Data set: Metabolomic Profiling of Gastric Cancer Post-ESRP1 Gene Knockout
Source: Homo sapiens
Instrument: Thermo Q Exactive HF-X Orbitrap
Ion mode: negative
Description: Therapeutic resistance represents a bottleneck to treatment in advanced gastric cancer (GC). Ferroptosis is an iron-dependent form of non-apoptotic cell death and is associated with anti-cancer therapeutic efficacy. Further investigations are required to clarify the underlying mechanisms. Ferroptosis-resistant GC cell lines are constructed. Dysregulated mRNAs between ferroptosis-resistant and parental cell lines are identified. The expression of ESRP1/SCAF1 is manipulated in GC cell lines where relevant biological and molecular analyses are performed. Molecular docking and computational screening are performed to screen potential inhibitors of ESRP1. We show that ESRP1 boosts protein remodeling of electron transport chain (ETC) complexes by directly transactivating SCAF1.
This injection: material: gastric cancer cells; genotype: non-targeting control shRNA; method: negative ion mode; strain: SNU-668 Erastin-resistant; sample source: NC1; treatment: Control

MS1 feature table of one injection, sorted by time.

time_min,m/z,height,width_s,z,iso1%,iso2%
7.26,121.9430,1.5e7,4,-,-,-
7.26,96.9210,5.6e6,33,-,-,-
7.27,112.9845,5.9e6,3,-,-,-
7.27,163.8963,4.0e6,11,-,-,-
7.28,94.9240,2.9e7,23,-,-,-
7.28,80.9738,4.5e7,5,1,1,40
7.28,108.9009,1.2e7,5,-,-,-
7.28,110.8978,8.2e6,10,-,-,-
7.30,135.9199,6.8e6,4,-,-,-
7.30,162.9390,4.5e6,34,-,-,-
7.32,78.9178,8.7e6,8,-,-,-
7.32,209.9485,7.3e8,3,1,12,15
7.32,80.9157,1.1e7,3,-,-,-
7.32,241.7574,8.9e6,2,-,-,-
7.32,243.7547,6.4e6,2,-,-,-
7.32,239.7599,5.4e6,2,-,-,-
7.32,296.9100,4.6e6,3,1,26,51
7.32,124.9829,4.6e6,2,-,-,-
7.33,197.8073,3.4e8,3,1,2,48
7.33,195.8102,2.6e8,3,1,3,1
7.33,201.8014,3.7e7,3,1,3,8
7.33,193.8148,1.8e7,3,-,-,-
7.33,176.8358,1.3e7,3,-,-,-
7.33,207.8106,7.6e6,2,-,-,-
7.33,211.8049,5.1e6,2,-,-,-
7.34,153.8676,5.8e7,6,-,-,-
7.34,160.8410,4.9e7,2,-,-,-
7.34,172.8416,4.5e7,3,-,-,-
7.34,174.8387,4.3e7,3,-,-,-
7.34,80.9737,3.1e7,2,-,-,-
7.34,307.8657,7.0e6,3,1,14,-
7.34,154.8678,6.5e6,6,-,-,-
7.34,157.8618,5.6e6,8,-,-,-
7.34,173.8418,4.8e6,3,-,-,-
7.34,313.9004,4.7e6,3,-,-,-
7.34,228.8770,4.6e6,3,-,-,-
7.34,206.9078,4.4e6,6,-,-,-
7.34,282.8548,4.4e6,3,-,-,-
7.34,226.8791,4.3e6,3,-,-,-
7.34,175.8390,4.2e6,3,-,-,-
7.35,155.8647,3.9e7,3,-,-,-
7.35,303.8715,2.2e7,3,1,28,89
7.35,286.8813,1.8e7,5,1,28,90
7.35,192.9581,1.4e7,6,1,12,16
7.35,290.8757,5.2e6,5,-,-,-
7.35,156.8649,4.7e6,3,-,-,-
7.35,182.9294,3.9e8,5,1,13,45
7.35,278.8496,5.4e7,4,1,25,48
7.35,276.8525,4.9e7,4,1,24,-
7.35,162.8382,4.7e7,5,-,-,-
7.35,186.9239,2.0e7,5,-,-,-
7.35,164.8352,1.6e7,4,-,-,-
7.35,282.8441,6.2e6,4,-,-,-
7.35,94.9300,4.3e6,8,-,-,-
7.36,131.8889,2.2e7,3,-,-,-
7.36,112.9220,1.2e7,17,-,-,-
7.36,133.8860,8.3e6,6,-,-,-
7.36,374.7692,6.4e6,4,1,34,50
7.37,261.8595,5.4e7,6,1,20,46
7.37,345.7532,1.8e7,4,1,35,100
7.37,152.9720,8.3e6,9,1,15,74
7.37,314.7913,7.3e6,5,-,-,-
7.37,338.7917,6.3e6,6,1,36,105
7.37,299.7719,6.0e6,5,-,-,-
7.37,326.7659,5.5e6,5,1,31,-
7.37,268.7617,4.5e6,4,1,22,81
7.37,313.7950,4.2e6,5,-,-,-
7.37,329.7643,3.8e6,4,-,-,-
7.38,138.9200,1.5e8,7,1,1,76
7.38,251.8306,1.3e8,4,1,24,64
7.38,259.8624,4.1e7,6,1,26,-
7.38,142.9143,2.8e7,7,1,7,11
7.38,255.8250,2.7e7,4,1,19,20
7.38,158.9080,2.0e7,5,1,6,-
7.38,139.9207,1.9e7,7,1,9,67
7.38,304.7625,1.7e7,5,1,29,37
7.38,298.7711,1.3e7,5,-,-,-
7.38,330.7602,1.1e7,5,1,32,63
7.38,349.7474,9.3e6,4,1,29,44
7.38,327.7871,7.0e6,5,1,36,78
7.38,422.6856,6.1e6,4,-,-,-
7.38,265.8539,5.3e6,6,1,16,-
7.38,396.6876,4.0e6,4,-,-,-
7.39,224.8115,2.4e8,4,1,24,82
7.39,128.8911,1.8e8,6,1,12,104
7.39,222.8144,1.3e8,4,1,26,-
7.39,228.8058,8.7e7,4,1,19,25
7.39,249.8335,8.4e7,4,1,26,-
7.39,132.8853,7.5e7,6,-,-,-
7.39,320.7313,4.9e7,4,1,34,62
7.39,159.9045,4.3e7,6,-,-,-
7.39,318.7342,4.3e7,4,-,-,-
7.39,316.7371,1.6e7,4,-,-,-
7.39,319.7351,1.6e7,4,-,-,-
7.39,324.7257,1.5e7,4,1,30,33
7.39,134.8825,1.4e7,5,-,-,-
7.39,310.7971,1.4e7,5,-,-,-
7.39,328.7632,9.4e6,5,-,-,-
7.39,372.7720,7.4e6,4,-,-,-
7.39,317.7380,7.1e6,4,-,-,-
7.39,426.6797,5.9e6,4,-,-,-
7.39,406.7166,5.1e6,5,-,-,-
7.39,428.6769,3.8e6,4,-,-,-
7.39,300.7682,3.0e7,5,-,-,-
7.39,302.7654,2.8e7,5,-,-,-
7.39,110.9249,1.6e7,7,1,16,-
7.39,301.7690,1.0e7,5,-,-,-
7.39,303.7661,1.0e7,5,-,-,-
7.39,343.7561,8.3e6,4,1,37,-
7.39,424.6827,6.7e6,4,-,-,-
7.39,434.7114,5.1e6,5,1,39,-
7.39,404.7194,4.4e6,4,-,-,-
7.40,155.9102,2.4e8,6,1,13,77
7.40,234.8404,1.7e8,5,1,24,64
7.40,232.8432,1.1e8,5,1,26,-
7.40,238.8347,3.5e7,5,1,18,19
7.40,312.7943,1.2e7,6,-,-,-
7.40,308.8000,6.6e6,6,-,-,-
7.40,311.7979,5.4e6,5,-,-,-
7.40,408.7139,4.2e6,5,-,-,-
7.40,432.7143,4.1e6,4,-,-,-
7.41,167.9362,1.1e7,12,-,-,-
7.41,444.7403,1.0e7,5,-,-,-
7.41,442.7430,7.9e6,5,1,45,-
7.41,446.7375,5.5e6,5,-,-,-
7.41,445.7411,5.0e6,4,-,-,-
7.41,160.9051,4.0e6,5,-,-,-
7.42,165.9390,2.1e7,12,-,-,-
7.42,348.8206,1.2e7,2,1,33,72
7.42,273.8857,8.8e6,8,1,15,-
7.42,452.7721,7.9e6,2,1,48,106
7.42,346.8234,5.0e6,3,-,-,-
7.42,456.7663,4.9e6,2,1,42,-
7.42,450.7748,4.2e6,2,1,38,-
7.42,455.7700,4.1e6,2,-,-,-
7.42,296.9100,4.0e6,2,-,-,-
7.43,244.8693,1.3e8,6,1,22,46
7.43,242.8722,1.1e8,7,1,24,-
7.43,269.8913,2.7e7,9,1,28,96
7.43,248.8637,1.5e7,6,1,14,12
7.43,358.8494,1.3e7,4,1,38,53
7.43,356.8524,9.9e6,4,-,-,-
7.43,462.8009,8.9e6,4,1,48,78
7.43,473.8303,5.7e6,4,-,-,-
7.43,460.8035,4.9e6,4,-,-,-
7.43,576.7808,4.9e6,3,1,45,68
7.43,357.8534,4.3e6,4,-,-,-
7.43,366.8809,1.9e7,4,-,-,-
7.43,472.8294,9.1e6,4,-,-,-
7.43,480.8610,6.7e6,3,-,-,-
7.43,470.8320,5.9e6,3,-,-,-
7.43,474.8269,5.3e6,4,1,47,44
7.43,586.8099,5.0e6,3,-,-,-
7.43,588.8077,4.1e6,3,1,51,47
7.44,252.9011,1.4e8,4,1,25,89
7.44,158.9777,1.0e8,3,1,2,15
7.44,148.9488,9.2e7,5,1,2,44
7.44,262.9299,7.9e7,3,1,27,61
7.44,272.9588,4.5e7,2,1,26,26
7.44,256.8954,4.2e7,4,1,15,14
7.44,279.9199,3.3e7,3,1,25,57
7.44,368.8780,2.1e7,3,1,36,35
7.44,376.9098,2.0e7,3,-,-,-
7.44,110.9249,1.4e7,13,-,-,-
7.44,378.9069,1.4e7,3,1,34,27
7.44,159.9782,1.4e7,3,1,18,-
7.44,386.9387,1.3e7,2,-,-,-
7.44,149.9495,1.1e7,5,1,10,32
7.44,367.8820,8.6e6,3,-,-,-
7.44,482.8583,8.5e6,3,-,-,-
7.44,377.9109,8.5e6,3,-,-,-
7.44,120.9538,8.2e6,5,1,12,48
7.44,266.9244,8.2e6,3,1,12,-
7.44,175.9679,7.0e6,4,1,10,17
7.44,130.9826,6.7e6,3,1,14,15
7.44,289.9488,6.1e6,3,1,31,30
7.44,492.8873,6.0e6,2,1,41,43
7.44,490.8898,5.9e6,3,-,-,-
7.44,387.9397,5.6e6,2,-,-,-
7.44,388.9359,5.0e6,3,1,35,-
7.44,234.9347,4.9e6,3,-,-,-
7.44,483.8595,4.6e6,3,-,-,-
7.44,484.8560,4.4e6,3,1,46,-
7.44,481.8622,4.1e6,3,-,-,-
7.44,114.9876,3.9e6,3,-,-,-
7.44,500.9187,3.9e6,2,-,-,-
7.44,104.9588,3.8e6,5,-,-,-
7.45,224.9059,7.3e6,5,1,22,87
7.45,152.9434,4.6e6,5,-,-,-
7.46,159.8442,4.5e6,2,-,-,-
7.47,162.8417,2.0e7,4,-,-,-
7.47,164.8386,1.8e7,4,-,-,-
7.47,166.8348,9.1e6,3,-,-,-
7.47,161.8415,5.6e6,6,-,-,-
7.49,160.8411,9.1e7,11,-,-,-
7.49,232.8433,3.1e7,8,1,26,-
7.49,170.8324,1.3e7,4,-,-,-
7.49,238.8347,1.1e7,7,1,16,16
7.49,168.8354,9.6e6,4,-,-,-
7.49,172.8292,6.8e6,4,1,11,45
7.49,310.7972,5.1e6,5,-,-,-
7.49,312.7943,4.0e6,5,-,-,-
7.51,234.8404,4.9e7,7,1,21,60
7.51,302.7653,4.5e6,6,-,-,-
7.51,300.7683,4.1e6,6,-,-,-
7.51,162.8382,8.8e7,11,-,-,-
7.51,164.8352,2.8e7,11,-,-,-
7.51,224.8115,1.6e7,9,1,24,75
7.51,261.8596,8.0e6,9,1,27,52
7.51,222.8144,7.9e6,8,-,-,-
7.51,259.8624,7.0e6,8,1,25,-
7.51,320.7314,5.2e6,8,-,-,-
7.52,80.9737,1.3e7,10,-,-,-
7.52,228.8058,5.4e6,8,1,22,25
7.52,318.7342,4.7e6,8,-,-,-
7.53,322.7285,3.8e6,8,1,32,45
7.54,158.8458,6.7e6,11,-,-,-
7.55,92.9269,6.1e6,6,-,-,-
7.56,182.9293,5.4e7,11,1,13,45
7.56,155.8647,9.8e6,12,-,-,-
7.57,94.9239,4.3e6,17,-,-,-
7.58,92.9269,6.1e6,2,-,-,-
7.59,209.9484,2.8e7,12,1,13,14
7.60,153.8676,1.5e7,12,-,-,-
7.61,89.0233,1.1e7,12,-,-,-
7.61,174.8387,4.1e6,11,-,-,-
7.67,89.0233,1.3e7,4,-,-,-
7.67,80.9737,8.0e6,13,-,-,-
7.68,91.0026,5.1e7,6,-,-,-
7.69,92.9269,6.4e6,7,-,-,-
7.71,134.8936,5.0e6,10,-,-,-
7.74,92.9269,5.8e6,6,-,-,-
7.77,110.9249,4.4e6,12,-,-,-
7.80,89.0233,1.5e7,8,-,-,-
7.84,92.9269,5.0e6,3,-,-,-
7.85,92.9269,4.3e6,1,-,-,-
7.93,96.9590,4.0e6,4,-,-,-
7.95,80.9737,4.8e6,5,-,-,-
7.97,92.9269,4.8e6,3,-,-,-
7.97,96.9590,4.3e6,1,-,-,-
7.97,110.9249,3.8e6,2,-,-,-
7.98,96.9590,4.2e6,1,-,-,-
